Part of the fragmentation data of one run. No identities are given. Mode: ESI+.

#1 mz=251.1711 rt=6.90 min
"mz","Intensity"
"95.085","59"
"103.053","85"
"120.080","999"
"121.083","115"
"139.086","142"
"154.065","57"
"180.102","53"
"181.075","132"
"182.061","47"
"209.071","141"
"227.083","75"

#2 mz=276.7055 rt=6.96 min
"mz","Intensity"
"95.084","137"
"101.107","81"
"105.033","47"
"115.054","44"
"115.085","48"
"129.102","553"
"130.086","64"
"130.104","48"
"142.041","57"
"144.043","165"
"144.069","43"
"155.060","46"
"190.076","65"
"191.086","523"
"192.093","831"
"193.097","44"
"202.077","185"
"203.085","284"
"204.092","75"
"205.076","66"
"205.101","173"
"219.079","66"
"220.088","999"
"221.091","42"
"231.081","43"
"233.071","52"
"235.110","61"
"257.197","96"

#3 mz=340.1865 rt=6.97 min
"mz","Intensity"
"95.085","72"
"96.080","89"
"103.053","999"
"104.056","100"
"105.032","97"
"106.065","87"
"115.053","160"
"117.056","67"
"129.101","491"
"130.065","85"
"130.086","137"
"131.049","374"
"134.956","220"
"145.075","67"
"147.112","80"
"165.070","75"
"166.077","246"
"167.083","153"
"168.986","71"
"181.101","731"
"182.105","156"
"191.084","71"
"193.100","141"
"208.112","117"
"209.096","204"
"232.133","207"
"294.186","244"
"337.207","70"

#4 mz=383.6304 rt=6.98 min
"mz","Intensity"
"95.084","254"
"101.002","59"
"101.106","111"
"112.075","131"
"113.105","55"
"129.102","999"
"130.087","103"
"130.105","59"
"136.973","451"
"143.057","55"
"144.043","200"
"151.083","58"
"154.985","159"
"174.056","78"
"195.149","70"
"214.989","114"
"220.088","103"
"222.161","57"
"224.029","57"
"230.963","142"
"257.196","247"
"258.200","79"
"267.184","72"
"294.889","76"
"303.099","130"
"363.092","60"
"368.265","69"
"376.778","85"

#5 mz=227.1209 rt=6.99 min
"mz","Intensity"
"95.085","47"
"116.048","256"
"129.102","107"
"144.044","999"
"145.046","47"

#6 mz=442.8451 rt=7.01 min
"mz","Intensity"
"116.069","165"
"129.101","547"
"130.086","110"
"144.044","47"
"147.113","144"
"173.129","180"
"201.124","145"
"217.096","54"
"243.180","132"
"245.186","306"
"257.199","108"
"275.208","201"
"301.160","57"
"314.209","65"
"320.298","40"
"326.306","39"
"338.308","95"
"378.285","44"
"385.289","84"
"403.300","75"
"425.337","46"
"432.838","137"
"433.334","77"
"433.841","219"
"434.342","114"
"440.289","39"
"441.298","175"
"442.849","999"

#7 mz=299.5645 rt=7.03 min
"mz","Intensity"
"95.084","133"
"97.099","79"
"101.107","117"
"107.084","56"
"109.101","101"
"119.085","66"
"129.102","999"
"130.085","196"
"130.104","72"
"131.048","58"
"143.060","55"
"147.113","182"
"186.150","64"
"209.823","61"
"220.089","95"
"223.944","69"
"240.171","110"
"249.182","70"
"257.198","229"
"257.247","91"
"258.182","93"
"266.203","207"
"266.704","99"
"275.208","254"
"285.887","71"
"289.901","78"
"290.727","115"
"295.902","88"

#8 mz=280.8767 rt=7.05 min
"mz","Intensity"
"105.033","50"
"115.054","90"
"120.080","256"
"129.102","260"
"142.040","50"
"190.077","61"
"191.085","580"
"192.094","920"
"193.097","183"
"202.077","186"
"203.085","244"
"204.092","103"
"205.101","132"
"219.081","82"
"220.088","999"
"221.092","172"
"235.111","76"

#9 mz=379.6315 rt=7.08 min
"mz","Intensity"
"95.083","82"
"97.101","44"
"101.106","117"
"113.107","50"
"129.102","999"
"130.105","61"
"139.087","45"
"144.043","67"
"147.113","44"
"174.053","66"
"212.174","70"
"222.161","67"
"257.198","207"
"376.778","96"
"377.282","74"

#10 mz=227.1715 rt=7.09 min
"mz","Intensity"
"95.084","269"
"97.008","152"
"105.032","215"
"108.042","170"
"113.963","376"
"125.070","350"
"128.060","350"
"128.936","179"
"129.071","524"
"129.102","439"
"130.070","421"
"134.956","233"
"137.016","175"
"139.085","206"
"144.043","417"
"155.062","161"
"156.079","296"
"160.944","188"
"167.059","170"
"172.076","170"
"181.097","206"
"184.078","443"
"184.112","354"
"185.110","157"
"202.074","251"
"203.085","314"
"212.108","999"
"212.171","161"

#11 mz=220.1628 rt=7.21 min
"mz","Intensity"
"96.940","115"
"97.011","109"
"101.950","128"
"103.052","100"
"107.048","196"
"108.958","81"
"113.060","100"
"114.048","90"
"115.053","125"
"119.050","90"
"121.088","115"
"121.103","115"
"130.024","118"
"134.955","227"
"140.050","93"
"152.964","87"
"153.067","84"
"157.104","90"
"165.071","290"
"187.004","96"
"189.071","292"
"189.101","190"
"190.077","125"
"191.085","999"
"192.092","411"
"194.016","90"
"202.077","311"
"203.082","152"

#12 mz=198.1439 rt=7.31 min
"mz","Intensity"
"98.047","157"
"98.059","999"
"101.947","144"
"106.990","174"
"107.046","169"
"108.019","123"
"108.080","309"
"112.033","127"
"114.043","190"
"115.055","174"
"116.975","157"
"118.023","135"
"118.061","182"
"124.109","195"
"124.965","190"
"134.956","186"
"135.044","258"
"136.028","119"
"139.001","123"
"142.040","233"
"150.128","140"
"153.074","119"
"154.074","618"
"155.079","216"
"157.075","174"
"169.134","284"
"180.100","131"
"196.104","148"

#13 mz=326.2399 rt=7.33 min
"mz","Intensity"
"97.063","45"
"100.075","473"
"114.090","273"
"115.092","46"
"128.050","44"
"129.101","204"
"130.065","93"
"130.105","48"
"134.979","43"
"144.043","88"
"152.946","74"
"154.160","41"
"185.165","999"
"186.165","68"
"191.086","46"
"213.160","293"
"214.164","51"
"221.129","46"
"252.157","827"
"253.109","68"
"253.162","88"
"326.243","47"

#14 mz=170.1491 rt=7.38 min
"mz","Intensity"
"96.040","108"
"97.012","108"
"98.093","108"
"99.001","108"
"99.999","108"
"102.027","118"
"103.053","141"
"104.048","420"
"104.993","231"
"105.050","122"
"109.073","198"
"115.053","203"
"116.908","141"
"116.987","146"
"117.057","236"
"121.073","193"
"122.023","122"
"123.005","108"
"128.048","448"
"129.045","273"
"130.063","207"
"132.043","999"
"132.078","179"
"145.034","118"
"146.059","726"
"152.061","170"
"155.060","174"
"167.071","127"

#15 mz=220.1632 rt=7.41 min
"mz","Intensity"
"101.948","69"
"105.033","67"
"105.966","80"
"114.090","73"
"115.053","220"
"117.978","76"
"118.999","99"
"119.056","71"
"120.940","67"
"132.044","76"
"134.955","94"
"134.994","67"
"135.044","69"
"144.078","80"
"146.061","78"
"149.042","73"
"149.101","87"
"151.047","73"
"152.035","94"
"158.977","69"
"163.043","69"
"166.072","73"
"178.079","119"
"189.071","138"
"190.075","262"
"191.086","999"
"192.092","319"
"204.090","90"

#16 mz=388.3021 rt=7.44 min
"mz","Intensity"
"116.069","590"
"129.102","134"
"130.065","256"
"132.101","999"
"144.065","546"
"159.092","516"
"173.129","69"
"187.086","56"
"201.123","72"
"213.159","56"
"245.186","227"
"253.096","156"
"260.140","79"
"270.123","465"
"271.126","67"
"284.127","68"
"288.134","214"
"296.124","133"
"312.134","143"
"316.192","54"
"330.146","96"
"369.194","275"
"370.197","93"
"382.305","67"
"384.802","91"
"385.294","149"
"385.796","56"
"388.306","874"

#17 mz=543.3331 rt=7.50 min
"mz","Intensity"
"95.084","119"
"110.069","122"
"112.074","108"
"116.069","239"
"129.102","340"
"130.066","293"
"155.070","203"
"159.091","182"
"174.054","160"
"209.129","158"
"215.050","90"
"215.116","99"
"217.062","306"
"253.096","144"
"299.161","104"
"333.163","117"
"350.153","95"
"388.306","162"
"393.883","288"
"399.211","151"
"404.284","133"
"406.695","999"
"406.746","103"
"407.199","328"
"413.182","144"
"414.186","104"
"512.039","97"
"512.252","119"

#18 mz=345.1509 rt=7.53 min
"mz","Intensity"
"95.083","106"
"96.078","64"
"97.098","46"
"100.111","140"
"103.052","46"
"105.055","89"
"115.052","85"
"118.064","113"
"120.080","477"
"121.067","48"
"121.083","50"
"129.102","212"
"130.064","89"
"130.084","77"
"131.069","85"
"144.044","930"
"144.078","95"
"155.070","999"
"156.074","156"
"162.037","75"
"173.081","120"
"180.102","242"
"181.103","51"
"193.100","65"
"241.106","49"
"249.090","52"
"257.199","64"
"279.063","47"

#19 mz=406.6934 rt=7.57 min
"mz","Intensity"
"95.087","220"
"116.070","184"
"129.101","999"
"134.979","315"
"144.044","184"
"147.113","290"
"152.946","216"
"155.068","478"
"175.039","170"
"220.169","170"
"241.134","205"
"251.067","184"
"277.209","294"
"277.709","227"
"291.169","188"
"325.112","191"
"328.146","184"
"333.752","301"
"334.256","312"
"350.160","202"
"363.208","216"
"364.212","184"
"379.963","280"
"382.966","191"
"384.676","174"
"385.292","298"
"396.958","195"
"406.698","623"

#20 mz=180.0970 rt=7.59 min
"mz","Intensity"
"96.936","196"
"97.932","175"
"97.967","520"
"98.059","149"
"101.001","594"
"102.930","142"
"103.053","142"
"104.056","196"
"105.043","182"
"107.038","142"
"108.041","142"
"115.053","472"
"117.068","203"
"118.062","277"
"120.080","999"
"121.082","196"
"122.082","209"
"123.053","189"
"123.114","155"
"124.990","169"
"126.968","223"
"129.070","155"
"135.094","419"
"136.110","230"
"140.068","263"
"142.892","243"
"147.047","257"
"157.010","162"

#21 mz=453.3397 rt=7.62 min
"mz","Intensity"
"100.111","999"
"101.115","110"
"114.090","82"
"129.101","178"
"130.105","50"
"147.113","53"
"185.164","179"
"193.097","85"
"196.132","245"
"199.180","96"
"210.149","487"
"211.155","57"
"213.160","123"
"220.089","58"
"227.176","188"
"241.194","42"
"340.260","586"
"341.263","150"
"453.342","250"

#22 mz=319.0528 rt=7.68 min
"mz","Intensity"
"129.101","80"
"144.043","57"
"172.022","65"
"212.040","44"
"221.071","62"
"240.035","919"
"241.038","154"
"253.043","999"
"254.047","179"
"255.039","44"
"301.047","533"
"302.049","102"
"303.040","71"

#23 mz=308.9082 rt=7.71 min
"mz","Intensity"
"95.085","63"
"97.064","66"
"101.104","79"
"105.033","216"
"109.099","86"
"112.075","68"
"114.091","70"
"119.084","80"
"129.101","999"
"130.086","217"
"130.108","65"
"136.973","358"
"138.126","90"
"147.111","107"
"152.945","90"
"173.119","107"
"179.081","65"
"191.085","80"
"195.148","134"
"203.082","75"
"205.134","82"
"239.187","70"
"257.197","101"
"258.184","92"
"260.146","168"
"275.208","135"
"288.138","538"
"289.143","163"

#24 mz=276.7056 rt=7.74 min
"mz","Intensity"
"129.101","73"
"190.078","47"
"191.086","72"
"192.093","375"
"202.079","41"
"203.085","201"
"204.094","65"
"205.101","205"
"219.079","40"
"220.088","999"
"235.112","130"

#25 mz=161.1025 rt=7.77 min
"mz","Intensity"
"97.995","200"
"103.054","400"
"106.992","400"
"107.061","144"
"108.077","244"
"109.074","368"
"114.996","144"
"115.052","568"
"116.048","244"
"116.105","131"
"116.908","125"
"117.057","431"
"117.066","475"
"118.066","362"
"119.084","187"
"120.082","244"
"121.046","200"
"124.967","137"
"127.051","362"
"128.030","131"
"128.052","150"
"132.044","162"
"132.964","131"
"134.106","200"
"142.990","119"
"143.073","125"
"144.080","999"
"155.058","300"

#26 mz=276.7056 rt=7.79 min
"mz","Intensity"
"129.102","69"
"142.041","41"
"190.079","46"
"191.086","58"
"192.093","391"
"203.085","177"
"204.092","51"
"205.100","237"
"220.088","999"
"235.112","198"

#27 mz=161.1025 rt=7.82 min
"mz","Intensity"
"100.941","205"
"100.998","157"
"106.990","173"
"109.938","97"
"113.967","103"
"115.053","400"
"116.003","140"
"116.051","135"
"116.977","108"
"117.057","583"
"117.930","124"
"118.064","999"
"119.067","130"
"119.095","178"
"122.083","124"
"127.970","140"
"128.062","124"
"128.938","92"
"130.063","200"
"132.071","97"
"134.052","135"
"142.062","151"
"143.077","108"
"144.079","238"
"144.104","151"
"145.085","140"
"150.949","135"
"157.070","108"

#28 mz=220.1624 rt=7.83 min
"mz","Intensity"
"101.036","78"
"101.921","85"
"101.948","143"
"102.936","90"
"103.006","90"
"103.053","168"
"105.043","75"
"115.055","156"
"118.041","100"
"119.046","70"
"122.997","98"
"134.955","151"
"141.989","105"
"142.038","75"
"142.951","75"
"143.060","75"
"146.034","108"
"159.089","110"
"165.072","173"
"189.993","83"
"190.020","88"
"190.075","110"
"191.085","999"
"192.092","331"
"193.095","108"
"195.098","78"
"209.010","75"
"217.104","85"

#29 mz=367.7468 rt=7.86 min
"mz","Intensity"
"103.054","268"
"109.101","405"
"114.092","246"
"115.057","180"
"115.084","229"
"118.064","207"
"120.081","286"
"129.101","999"
"130.065","251"
"144.043","334"
"144.080","308"
"147.114","185"
"162.038","185"
"176.994","207"
"185.163","480"
"193.098","273"
"193.132","185"
"199.013","264"
"208.114","559"
"210.126","211"
"213.159","286"
"218.019","198"
"220.087","277"
"250.127","207"
"252.102","220"
"257.193","185"
"281.099","392"
"366.023","194"

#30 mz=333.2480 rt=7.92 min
"mz","Intensity"
"100.074","90"
"105.069","287"
"114.090","884"
"115.094","45"
"122.095","48"
"142.086","161"
"150.129","784"
"154.122","58"
"166.086","40"
"182.117","164"
"185.165","692"
"186.168","61"
"196.133","601"
"197.136","67"
"213.159","512"
"214.162","51"
"220.168","112"
"235.181","188"
"326.244","999"
"327.247","132"

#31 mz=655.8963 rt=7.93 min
"mz","Intensity"
"129.102","475"
"143.081","81"
"144.101","84"
"154.087","140"
"185.093","72"
"187.108","778"
"187.145","94"
"188.110","77"
"211.109","355"
"225.125","90"
"229.118","207"
"256.165","117"
"258.145","148"
"280.167","77"
"282.178","85"
"298.176","201"
"300.191","375"
"312.229","84"
"328.186","999"
"328.223","84"
"329.182","670"
"330.185","198"
"342.202","135"
"343.202","71"
"425.314","116"
"441.272","386"
"442.270","238"
"555.352","85"

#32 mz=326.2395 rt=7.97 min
"mz","Intensity"
"100.075","243"
"101.001","107"
"103.053","281"
"114.090","246"
"116.073","117"
"129.103","155"
"134.978","122"
"135.028","100"
"144.043","343"
"144.995","124"
"166.078","127"
"170.958","109"
"173.999","145"
"181.103","420"
"185.166","279"
"186.170","95"
"192.007","160"
"196.134","112"
"213.161","222"
"245.077","170"
"246.080","367"
"249.088","999"
"250.093","233"
"252.158","179"
"255.093","227"
"265.050","222"
"283.062","105"
"310.098","396"

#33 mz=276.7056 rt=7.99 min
"mz","Intensity"
"114.091","95"
"150.129","145"
"185.165","80"
"190.078","47"
"191.086","71"
"192.093","351"
"203.085","144"
"204.092","55"
"205.101","156"
"213.159","61"
"220.088","999"
"235.112","145"

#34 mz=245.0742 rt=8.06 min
"mz","Intensity"
"98.059","609"
"102.911","96"
"103.052","228"
"103.994","96"
"105.030","93"
"107.082","89"
"115.053","99"
"116.062","96"
"116.997","159"
"120.080","999"
"121.103","93"
"123.005","238"
"131.001","192"
"139.066","96"
"142.003","122"
"149.015","89"
"150.950","89"
"153.066","93"
"153.891","205"
"154.074","245"
"166.075","96"
"168.920","139"
"169.096","106"
"172.112","152"
"184.206","417"
"193.815","175"
"199.124","89"
"217.134","96"

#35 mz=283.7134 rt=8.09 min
"mz","Intensity"
"191.086","61"
"192.093","384"
"193.097","84"
"203.085","178"
"204.092","67"
"205.101","153"
"220.088","999"
"221.091","147"
"228.232","807"
"235.111","145"
"254.050","53"
"269.074","203"

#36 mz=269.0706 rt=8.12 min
"mz","Intensity"
"95.084","132"
"97.064","140"
"97.967","93"
"109.102","86"
"111.044","157"
"111.054","115"
"111.081","118"
"114.970","100"
"115.052","171"
"118.066","103"
"130.063","147"
"136.973","115"
"142.049","110"
"143.060","999"
"144.043","176"
"144.057","93"
"152.017","120"
"155.058","127"
"156.082","98"
"178.077","181"
"189.071","137"
"191.084","120"
"193.131","91"
"197.106","343"
"203.083","93"
"205.100","95"
"220.111","88"
"224.119","507"

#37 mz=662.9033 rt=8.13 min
"mz","Intensity"
"116.069","244"
"129.102","646"
"144.041","280"
"168.104","250"
"186.114","262"
"187.109","999"
"201.126","286"
"213.123","250"
"213.159","250"
"215.140","439"
"225.121","786"
"239.142","420"
"258.148","311"
"299.173","256"
"314.203","530"
"326.246","268"
"329.183","719"
"342.201","926"
"397.695","420"
"398.190","432"
"405.684","299"
"445.300","256"
"455.286","524"
"456.291","299"
"464.254","262"
"541.382","329"
"571.332","268"
"575.948","305"

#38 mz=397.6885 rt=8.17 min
"mz","Intensity"
"100.113","23"
"130.064","126"
"144.066","31"
"249.100","26"
"275.111","51"
"284.117","68"
"296.134","24"
"318.145","50"
"321.109","87"
"322.118","29"
"327.653","44"
"332.142","33"
"340.260","35"
"341.150","181"
"341.651","94"
"342.154","29"
"355.254","26"
"355.755","28"
"356.164","24"
"367.110","25"
"374.685","32"
"375.189","32"
"375.681","48"
"376.181","28"
"376.685","34"
"388.685","39"
"389.169","25"
"397.691","999"

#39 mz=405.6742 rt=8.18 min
"mz","Intensity"
"100.111","146"
"114.090","442"
"118.984","95"
"129.100","93"
"130.064","999"
"134.979","233"
"142.085","144"
"143.122","130"
"144.044","197"
"144.081","255"
"159.093","93"
"161.107","111"
"170.059","126"
"171.149","347"
"175.999","91"
"184.170","97"
"196.135","328"
"203.040","156"
"212.992","136"
"213.161","324"
"269.704","99"
"270.202","103"
"295.113","109"
"304.120","109"
"312.230","324"
"326.130","113"
"338.057","136"
"365.078","120"

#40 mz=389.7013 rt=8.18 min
"mz","Intensity"
"100.109","49"
"114.090","77"
"116.049","46"
"129.101","133"
"130.064","333"
"136.973","418"
"144.044","999"
"145.048","47"
"149.025","61"
"154.983","85"
"159.091","60"
"178.945","51"
"185.167","60"
"196.135","41"
"199.032","44"
"211.054","41"
"213.160","85"
"248.971","46"
"288.146","43"
"308.977","44"
"310.158","42"
"312.225","74"
"326.243","56"
"356.104","69"

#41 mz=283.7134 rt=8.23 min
"mz","Intensity"
"100.111","79"
"116.106","58"
"143.060","72"
"191.085","57"
"192.093","332"
"193.097","66"
"203.086","178"
"204.091","48"
"205.101","244"
"220.088","999"
"221.092","180"
"235.112","138"
"254.128","63"
"267.113","79"

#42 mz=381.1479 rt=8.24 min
"mz","Intensity"
"100.111","43"
"101.106","10"
"105.070","16"
"129.101","35"
"130.066","14"
"134.957","13"
"159.090","21"
"185.167","16"
"195.062","163"
"196.134","12"
"206.152","11"
"209.078","186"
"210.083","12"
"210.150","13"
"220.086","11"
"227.175","16"
"257.202","10"
"260.096","13"
"281.099","132"
"282.103","23"
"295.115","250"
"296.117","57"
"297.121","13"
"303.098","19"
"326.244","16"
"340.257","13"
"381.152","999"

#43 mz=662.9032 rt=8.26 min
"mz","Intensity"
"129.102","430"
"187.107","368"
"200.127","100"
"239.139","211"
"256.165","167"
"257.148","87"
"258.147","123"
"270.180","82"
"328.223","278"
"329.182","678"
"329.223","171"
"330.187","91"
"342.202","106"
"356.218","999"
"357.222","208"
"370.234","115"
"381.151","123"
"442.268","300"
"443.274","81"
"455.285","676"
"456.290","170"
"469.301","224"
"470.302","147"
"534.837","80"
"563.849","140"
"568.372","267"
"656.394","143"
"657.402","98"

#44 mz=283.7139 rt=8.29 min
"mz","Intensity"
"100.111","61"
"191.084","42"
"192.093","349"
"193.097","57"
"203.085","139"
"204.091","44"
"205.101","137"
"220.088","999"
"221.092","215"
"231.080","54"
"235.112","157"

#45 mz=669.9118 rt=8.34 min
"mz","Intensity"
"143.083","110"
"143.119","162"
"168.101","121"
"171.113","152"
"182.118","231"
"185.165","257"
"187.108","745"
"196.133","306"
"213.159","286"
"215.140","102"
"253.154","936"
"257.151","139"
"258.148","137"
"271.165","332"
"298.177","218"
"326.243","999"
"327.250","133"
"328.224","193"
"329.182","806"
"342.239","357"
"356.217","187"
"370.234","785"
"371.236","129"
"439.328","530"
"440.334","150"
"442.266","212"
"469.301","445"
"470.306","145"

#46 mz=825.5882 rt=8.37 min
"mz","Intensity"
"142.086","46"
"185.164","43"
"196.133","191"
"213.159","137"
"326.244","999"
"327.247","188"
"439.327","550"
"440.330","131"
"552.411","225"
"553.414","73"
"665.495","92"

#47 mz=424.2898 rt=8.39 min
"mz","Intensity"
"95.014","74"
"95.084","106"
"112.077","102"
"114.090","129"
"122.062","100"
"129.101","150"
"132.099","70"
"140.070","999"
"142.082","84"
"144.044","76"
"145.968","96"
"149.028","72"
"171.149","156"
"196.139","76"
"199.140","107"
"213.158","178"
"220.087","104"
"220.168","115"
"250.142","76"
"255.167","70"
"268.168","106"
"269.704","125"
"312.228","127"
"326.266","72"
"326.993","78"
"342.671","70"
"367.130","76"
"389.230","72"

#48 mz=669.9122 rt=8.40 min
"mz","Intensity"
"129.102","63"
"143.118","64"
"182.119","151"
"185.166","128"
"187.107","211"
"196.132","200"
"213.159","191"
"214.162","71"
"253.154","300"
"254.157","99"
"256.164","79"
"258.146","123"
"271.164","143"
"326.243","999"
"327.245","126"
"329.183","313"
"342.234","90"
"356.219","73"
"370.233","191"
"371.240","81"
"439.328","399"
"442.267","184"
"469.306","115"
"483.318","97"
"485.303","75"
"552.411","169"
"553.412","74"
"666.880","86"

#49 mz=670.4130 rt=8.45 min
"mz","Intensity"
"129.102","598"
"143.081","144"
"157.097","130"
"182.119","121"
"187.108","882"
"187.143","102"
"196.132","152"
"213.160","94"
"214.144","105"
"239.139","291"
"253.155","319"
"256.167","150"
"257.150","95"
"258.146","186"
"271.167","110"
"298.176","228"
"326.244","195"
"328.223","249"
"329.182","999"
"330.185","146"
"342.240","231"
"356.218","590"
"357.220","100"
"370.234","469"
"371.237","102"
"442.266","224"
"469.301","405"
"470.304","140"

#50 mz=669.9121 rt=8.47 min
"mz","Intensity"
"129.101","267"
"187.108","389"
"214.143","108"
"239.139","111"
"253.154","138"
"256.166","116"
"258.145","125"
"271.165","79"
"298.176","78"
"316.186","72"
"326.244","167"
"328.223","233"
"329.181","792"
"330.184","115"
"342.238","232"
"356.218","559"
"357.220","101"
"370.234","799"
"371.237","135"
"442.265","248"
"443.266","88"
"469.303","999"
"470.305","288"
"563.349","88"
"582.385","275"
"583.389","84"
"656.396","168"
"669.915","81"

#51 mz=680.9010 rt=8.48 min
"mz","Intensity"
"95.083","135"
"129.101","974"
"157.097","172"
"172.133","195"
"182.119","140"
"186.148","132"
"187.107","999"
"196.132","189"
"200.128","220"
"201.124","186"
"214.145","305"
"239.139","266"
"253.155","287"
"256.168","170"
"258.146","192"
"271.165","154"
"328.222","358"
"329.182","251"
"342.239","350"
"343.199","144"
"351.167","266"
"356.219","443"
"357.221","220"
"370.235","705"
"464.246","281"
"469.303","465"
"470.307","225"
"680.901","433"

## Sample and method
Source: Photorhabdus or Xenorhabdus
MS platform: impact
Study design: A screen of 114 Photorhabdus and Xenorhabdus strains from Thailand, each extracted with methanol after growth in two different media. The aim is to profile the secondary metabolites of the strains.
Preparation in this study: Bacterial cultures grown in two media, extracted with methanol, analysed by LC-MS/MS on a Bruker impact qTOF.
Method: Bruker impact qTOF LC-MS/MS
Extract: methanol
Material: bacterial culture extract
Title: PhotoXeno Thai screen
